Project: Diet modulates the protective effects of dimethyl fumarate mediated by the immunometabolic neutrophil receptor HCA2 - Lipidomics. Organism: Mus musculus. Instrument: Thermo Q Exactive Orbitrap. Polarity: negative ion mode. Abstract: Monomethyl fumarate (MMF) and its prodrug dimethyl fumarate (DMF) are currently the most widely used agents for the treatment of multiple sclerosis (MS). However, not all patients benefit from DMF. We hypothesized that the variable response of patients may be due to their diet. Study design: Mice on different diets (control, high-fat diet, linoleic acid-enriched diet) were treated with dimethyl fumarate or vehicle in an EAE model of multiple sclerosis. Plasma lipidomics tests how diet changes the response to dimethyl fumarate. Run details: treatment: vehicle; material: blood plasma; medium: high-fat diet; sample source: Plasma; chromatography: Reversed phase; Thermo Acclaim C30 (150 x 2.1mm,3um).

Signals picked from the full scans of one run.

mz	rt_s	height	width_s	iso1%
1084.799	1157	9.8e4	27	73
918.721	1157	5.7e4	26	55
1220.772	1157	4.5e4	15	82
1153.787	1157	4.4e4	22	59
1356.749	1157	3.5e4	13	82
1288.759	1157	3.4e4	17	80
1110.813	1157	3.3e4	31	-
1447.969	1159	1.3e5	17	89
966.791	1159	1.1e5	12	71
724.686	1159	3.7e4	11	-
1469.951	1161	4.0e4	15	90
768.712	1161	3.5e4	11	-
1039.850	1162	4.1e4	21	98
1013.829	1164	9.3e4	21	88
530.867	1164	3.6e4	76	-
1081.812	1164	3.4e4	27	103
452.923	1165	3.8e5	111	-
670.903	1165	3.4e5	101	13
999.724	1165	2.4e5	11	70
384.936	1165	1.7e5	100	-
316.948	1165	1.7e5	100	-
992.809	1165	1.2e5	14	65
564.938	1165	8.4e4	91	-
988.728	1165	7.7e4	15	66
562.899	1165	5.9e4	84	-
644.903	1165	4.0e4	85	-
1090.890	1165	3.7e4	11	92
582.882	1165	3.6e4	88	-
1222.784	1165	3.5e4	11	-
1060.797	1165	3.2e4	11	85
650.870	1165	3.1e4	63	-
656.887	1168	7.9e5	100	12
1019.829	1168	9.5e4	28	35
630.887	1168	9.2e4	100	-
1086.810	1168	5.0e4	28	-
604.873	1168	4.5e4	17	-
565.558	1168	4.0e4	100	-
968.801	1168	3.8e4	20	-
672.860	1168	3.7e4	78	-
551.543	1168	3.1e4	140	-
666.843	1170	5.9e4	107	-
680.858	1170	4.4e4	92	-
1132.802	1173	5.9e4	78	22
852.820	1173	4.5e4	67	-
916.855	1173	3.7e4	68	-
918.892	1173	3.3e4	75	-
1078.830	1176	7.3e4	78	-
752.906	1176	7.0e4	117	-
768.903	1176	5.1e4	87	-
1000.813	1176	5.1e4	95	-
1117.893	1176	4.7e4	28	81
861.856	1176	4.6e4	68	-
1146.818	1176	4.5e4	100	-
902.841	1176	4.4e4	83	-
1024.858	1176	4.1e4	97	-
1200.788	1176	4.0e4	57	-
898.829	1176	3.9e4	73	-
920.806	1176	3.7e4	66	-
782.917	1176	3.6e4	87	-
997.831	1176	3.3e4	65	-
758.872	1176	3.2e4	87	-
994.820	1178	4.4e4	23	84
808.839	1178	3.1e4	68	-
762.853	1180	4.5e4	76	-
802.817	1180	3.5e4	65	-
1044.840	1183	1.4e5	26	57
698.875	1183	8.7e4	83	-
598.855	1183	6.2e4	79	-
394.891	1183	5.9e4	62	-
888.883	1183	5.9e4	69	-
1423.966	1183	4.8e4	15	75
1014.744	1183	4.4e4	11	62
612.870	1183	4.3e4	62	-
734.830	1183	4.2e4	54	-
1112.828	1183	4.2e4	32	55
662.871	1183	3.7e4	91	-
748.846	1183	3.5e4	99	-
724.876	1186	5.9e5	93	13
792.863	1186	4.2e5	92	15
860.851	1186	3.1e5	68	-
738.891	1186	2.9e5	101	15
806.879	1186	2.6e5	79	15
874.866	1186	2.1e5	78	16
714.847	1186	1.9e5	92	-
862.687	1186	1.8e5	11	65
996.826	1186	1.6e5	68	-
1449.982	1186	1.5e5	19	88
942.854	1186	1.5e5	78	-
782.835	1186	1.5e5	93	-
1064.814	1186	9.7e4	79	-
766.863	1186	7.5e4	73	-
741.866	1186	6.8e4	97	-
932.826	1186	6.6e4	109	-
700.914	1186	6.3e4	95	-
1471.964	1186	5.2e4	17	86
830.841	1186	4.3e4	68	-
1475.997	1188	1.0e5	19	73
864.838	1188	7.2e4	79	-
809.854	1188	5.2e4	83	-
712.891	1188	4.8e4	112	-
